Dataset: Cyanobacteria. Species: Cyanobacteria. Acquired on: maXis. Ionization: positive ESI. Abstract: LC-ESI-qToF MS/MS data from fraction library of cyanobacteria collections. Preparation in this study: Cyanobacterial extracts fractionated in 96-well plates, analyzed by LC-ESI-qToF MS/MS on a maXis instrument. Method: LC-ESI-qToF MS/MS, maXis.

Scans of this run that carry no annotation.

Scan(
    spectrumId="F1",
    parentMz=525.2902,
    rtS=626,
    data=[(180.0698, 8), (184.8862, 11), (195.0943, 8), (204.1085, 10), (252.8735, 12), (263.1627, 9), (270.2864, 8), (270.3113, 9), (274.1909, 8), (275.1639, 14), (315.1850, 8), (320.8650, 11), (398.3034, 9), (467.2603, 8), (522.5977, 37), (523.3105, 9), (523.5958, 25), (525.2865, 100)]
)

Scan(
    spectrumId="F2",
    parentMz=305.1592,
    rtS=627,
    data=[(176.1413, 3), (213.1254, 5), (219.9932, 3), (238.9031, 3), (267.1606, 4), (303.1127, 4), (303.1350, 11), (305.1566, 100)]
)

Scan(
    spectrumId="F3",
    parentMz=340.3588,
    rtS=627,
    data=[(132.0809, 6), (160.1351, 6), (165.0149, 7), (291.9047, 6), (323.0739, 6), (340.3560, 100)]
)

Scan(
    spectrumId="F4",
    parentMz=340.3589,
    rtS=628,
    data=[(58.0346, 3), (131.0698, 2), (133.0803, 3), (166.7942, 2), (191.0954, 2), (224.8824, 2), (231.7781, 2), (235.1230, 2), (238.9778, 2), (256.9771, 2), (273.9637, 2), (327.2051, 4), (327.2375, 3), (336.0811, 2), (336.7126, 2), (338.1421, 4), (338.3398, 2), (340.3567, 100)]
)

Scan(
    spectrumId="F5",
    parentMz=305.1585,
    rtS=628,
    data=[(94.0079, 4), (159.0517, 5), (193.1589, 3), (207.0965, 3), (208.1776, 3), (260.9035, 4), (266.7968, 5), (270.8922, 5), (272.8842, 4), (295.7705, 5), (303.1067, 7), (303.1374, 5), (305.1570, 100)]
)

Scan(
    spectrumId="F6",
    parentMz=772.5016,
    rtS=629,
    data=[(114.9279, 10), (117.1016, 14), (158.9655, 24), (200.9527, 10), (226.9508, 100), (265.9597, 10), (430.9103, 28), (431.2797, 13), (438.2764, 10), (498.9010, 38), (566.8892, 17), (574.2303, 12), (607.6880, 12), (634.8768, 17), (768.5452, 21), (768.7615, 11), (769.4921, 12), (772.4902, 39)]
)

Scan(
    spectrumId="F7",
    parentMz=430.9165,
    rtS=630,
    data=[(133.0863, 5), (144.1000, 4), (147.1188, 5), (149.0223, 5), (158.9639, 33), (175.0160, 5), (184.8908, 8), (226.9519, 100), (254.1811, 4), (294.9439, 4), (320.8547, 12), (354.2393, 5), (415.2525, 6), (428.2443, 8), (428.2909, 5), (429.2045, 6), (429.2467, 12), (429.3178, 32)]
)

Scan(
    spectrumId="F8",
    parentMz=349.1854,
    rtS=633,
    data=[(145.9618, 8), (171.1377, 9), (184.8036, 8), (193.8620, 9), (216.9224, 7), (347.1748, 6), (349.1830, 100)]
)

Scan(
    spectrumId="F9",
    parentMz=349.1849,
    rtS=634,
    data=[(259.8625, 6), (283.1876, 6), (331.2490, 8), (347.1610, 4), (347.1992, 6), (347.2581, 6), (349.1821, 100)]
)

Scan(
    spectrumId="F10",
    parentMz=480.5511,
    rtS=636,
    data=[(93.0645, 6), (129.1581, 5), (153.0476, 5), (209.1519, 4), (227.1080, 5), (228.2672, 5), (228.8750, 5), (258.2741, 4), (307.1871, 4), (360.2867, 4), (364.8799, 5), (365.1118, 5), (441.2962, 77), (442.3000, 14), (444.4472, 5), (448.2736, 4), (477.2974, 4), (480.5499, 100)]
)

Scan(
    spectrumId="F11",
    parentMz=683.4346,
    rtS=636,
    data=[(111.1465, 10), (119.0868, 8), (186.1261, 10), (215.0911, 9), (226.9505, 16), (321.2200, 11), (402.0774, 9), (473.2590, 9), (480.9536, 10), (483.3134, 9), (484.2677, 9), (488.8730, 9), (509.2485, 11), (614.3442, 16), (643.9341, 9), (680.4440, 10), (681.3756, 10), (683.4290, 100)]
)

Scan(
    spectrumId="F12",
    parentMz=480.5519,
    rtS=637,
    data=[(227.2046, 3), (229.2749, 4), (257.2997, 4), (271.3186, 4), (324.8731, 4), (327.8934, 4), (349.1886, 4), (375.3835, 4), (393.6862, 4), (408.4610, 4), (423.3333, 3), (441.2979, 49), (442.3032, 23), (445.3803, 4), (450.0168, 4), (458.7178, 3), (478.2003, 4), (480.5491, 100)]
)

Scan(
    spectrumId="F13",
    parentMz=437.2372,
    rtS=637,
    data=[(149.0196, 9), (184.8907, 6), (302.1888, 7), (320.8799, 8), (321.8652, 4), (346.7791, 8), (352.8354, 7), (381.2287, 5), (388.8400, 5), (412.3033, 5), (435.2271, 4), (435.3478, 6), (437.2355, 100)]
)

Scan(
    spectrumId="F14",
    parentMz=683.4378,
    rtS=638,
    data=[(139.0394, 10), (158.9687, 11), (226.9504, 9), (243.9386, 8), (279.1537, 10), (309.8938, 9), (326.7124, 11), (362.9244, 11), (382.2786, 8), (404.8689, 11), (408.9680, 9), (437.2394, 9), (584.5931, 9), (597.3235, 9), (615.4603, 9), (664.4600, 11), (681.7004, 11), (683.4332, 100)]
)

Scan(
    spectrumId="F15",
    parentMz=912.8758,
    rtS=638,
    data=[(179.1126, 6), (226.9540, 17), (227.9522, 6), (272.9372, 6), (318.1996, 6), (369.1703, 5), (387.0446, 6), (420.3111, 6), (430.9144, 7), (453.2992, 6), (494.2930, 7), (494.5651, 100), (495.5695, 23), (496.5768, 23), (573.9067, 7), (802.0650, 6), (843.7277, 6), (909.6458, 8)]
)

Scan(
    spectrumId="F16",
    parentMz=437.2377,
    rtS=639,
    data=[(129.9914, 6), (185.8909, 6), (205.1538, 7), (229.9127, 6), (242.2848, 6), (245.0622, 7), (270.7813, 7), (277.3213, 8), (301.1727, 7), (306.1739, 7), (309.1446, 7), (352.7831, 6), (371.1639, 9), (388.8481, 6), (425.1522, 7), (435.2963, 9), (435.3426, 7), (437.2349, 100)]
)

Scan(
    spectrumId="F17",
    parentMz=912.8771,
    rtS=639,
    data=[(197.9798, 8), (220.1062, 7), (226.9559, 12), (246.0196, 8), (259.1644, 7), (301.2003, 9), (362.9278, 15), (395.1845, 7), (430.9113, 19), (447.9085, 7), (494.5634, 100), (495.5681, 67), (496.5728, 18), (496.6065, 9), (498.9014, 8), (593.3794, 11), (598.4127, 8), (623.8184, 7)]
)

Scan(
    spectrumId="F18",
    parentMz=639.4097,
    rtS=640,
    data=[(158.9626, 8), (216.9204, 7), (226.9501, 16), (227.9579, 8), (229.0138, 6), (284.2708, 6), (287.1437, 7), (311.2892, 6), (336.9232, 8), (432.9095, 7), (442.8672, 10), (472.9219, 7), (513.2496, 8), (558.3408, 6), (569.3165, 14), (570.3203, 7), (637.4400, 12), (639.4046, 100)]
)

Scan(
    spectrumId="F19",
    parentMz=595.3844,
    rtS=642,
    data=[(155.0663, 11), (158.9669, 11), (184.8919, 11), (197.9826, 12), (205.0084, 10), (211.1665, 11), (226.9464, 15), (249.1450, 15), (256.9616, 9), (264.1609, 10), (265.9731, 11), (320.8738, 11), (325.0563, 10), (380.3008, 10), (387.2525, 10), (456.8420, 12), (497.3201, 11), (595.3817, 100)]
)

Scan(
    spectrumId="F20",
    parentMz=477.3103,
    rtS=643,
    data=[(133.0830, 32), (178.1154, 34), (185.8826, 37), (212.0932, 41), (221.1411, 31), (225.1099, 39), (228.2863, 36), (270.9779, 34), (316.7604, 34), (337.1630, 31), (340.9119, 43), (359.8804, 33), (393.2013, 39), (459.2811, 61), (461.3524, 37), (472.1058, 33), (474.3470, 48), (477.3117, 100)]
)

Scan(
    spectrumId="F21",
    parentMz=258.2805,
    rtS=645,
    data=[(147.1186, 19), (151.1140, 21), (155.9473, 20), (173.1015, 18), (202.2592, 18), (206.2155, 19), (256.3011, 43), (258.2804, 100)]
)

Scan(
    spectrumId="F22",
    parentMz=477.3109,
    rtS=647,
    data=[(106.9734, 30), (167.1054, 34), (168.0380, 30), (174.9918, 29), (226.9469, 29), (243.9415, 31), (249.0220, 29), (256.9675, 35), (275.1641, 34), (308.8887, 29), (320.8746, 39), (361.2437, 35), (439.1477, 30), (439.2812, 34), (441.2606, 30), (474.3489, 77), (475.2795, 32), (477.3055, 100)]
)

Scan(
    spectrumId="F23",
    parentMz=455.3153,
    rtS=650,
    data=[(145.0473, 4), (175.0130, 4), (184.8891, 4), (185.8958, 4), (214.2518, 4), (217.1045, 4), (226.2534, 4), (226.8926, 5), (244.8937, 5), (248.9436, 5), (254.2725, 4), (275.1312, 6), (279.8523, 4), (315.1430, 6), (389.1913, 4), (413.2533, 4), (453.2924, 11), (455.3132, 100)]
)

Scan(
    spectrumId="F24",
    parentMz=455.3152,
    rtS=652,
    data=[(175.0164, 2), (182.9014, 1), (184.8877, 1), (217.8853, 1), (243.0628, 2), (252.8734, 1), (287.1610, 1), (320.8617, 2), (413.1767, 1), (413.2577, 2), (414.2654, 2), (416.1758, 1), (419.2550, 1), (441.5204, 1), (453.2208, 3), (453.2878, 2), (453.3039, 2), (455.3130, 100)]
)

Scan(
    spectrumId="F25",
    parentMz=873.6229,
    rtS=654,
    data=[(158.9639, 16), (226.9497, 41), (230.1508, 11), (244.1685, 12), (265.9653, 16), (315.1544, 11), (362.9381, 27), (430.9131, 12), (438.5023, 100), (439.5076, 34), (441.2951, 72), (442.2944, 21), (455.3097, 82), (456.3108, 23), (541.3588, 13), (634.8851, 14), (838.5609, 11), (870.8876, 12)]
)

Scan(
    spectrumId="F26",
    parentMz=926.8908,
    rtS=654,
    data=[(158.9597, 9), (226.9519, 20), (245.1927, 6), (352.7902, 6), (402.9486, 6), (430.9223, 7), (475.9741, 6), (493.4213, 7), (494.5647, 100), (495.5677, 60), (496.5704, 19), (502.3831, 6), (570.3644, 7), (583.8807, 6), (767.5372, 6), (771.8993, 6), (860.5273, 6), (923.5699, 7)]
)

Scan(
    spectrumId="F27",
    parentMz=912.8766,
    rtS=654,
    data=[(226.9505, 14), (234.0927, 9), (257.1750, 9), (265.9692, 9), (362.9214, 12), (469.9385, 9), (480.5482, 24), (481.5579, 14), (482.5259, 9), (494.5652, 100), (495.5659, 21), (496.5709, 10), (498.9068, 11), (596.2958, 9), (657.3730, 8), (722.4383, 8), (748.8500, 8), (856.6913, 9)]
)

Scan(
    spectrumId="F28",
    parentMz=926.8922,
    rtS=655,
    data=[(122.0965, 5), (158.9630, 9), (226.9525, 11), (242.9261, 5), (265.9608, 8), (321.9379, 6), (352.8824, 6), (385.2023, 5), (430.9040, 11), (455.3070, 8), (490.4081, 7), (494.5661, 100), (494.6533, 5), (495.5722, 46), (496.5722, 18), (922.0341, 6), (922.9981, 11), (924.7582, 6)]
)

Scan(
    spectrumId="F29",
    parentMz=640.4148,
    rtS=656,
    data=[(129.0046, 13), (133.0872, 14), (158.9622, 21), (165.0228, 14), (226.9538, 48), (292.9671, 14), (296.8737, 19), (298.8591, 13), (312.2980, 13), (394.0136, 15), (437.2454, 14), (446.2834, 14), (447.8981, 15), (504.9647, 14), (557.2380, 13), (637.3889, 18), (637.8788, 19), (640.4127, 100)]
)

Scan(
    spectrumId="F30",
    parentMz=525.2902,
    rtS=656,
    data=[(108.0858, 9), (129.9920, 10), (184.8861, 17), (252.8728, 14), (286.3148, 10), (320.8676, 17), (385.1905, 11), (455.3082, 35), (456.3131, 18), (458.6576, 9), (461.9284, 10), (480.5177, 23), (480.5641, 8), (481.5036, 19), (522.3145, 18), (522.5941, 26), (523.5940, 18), (525.2883, 100)]
)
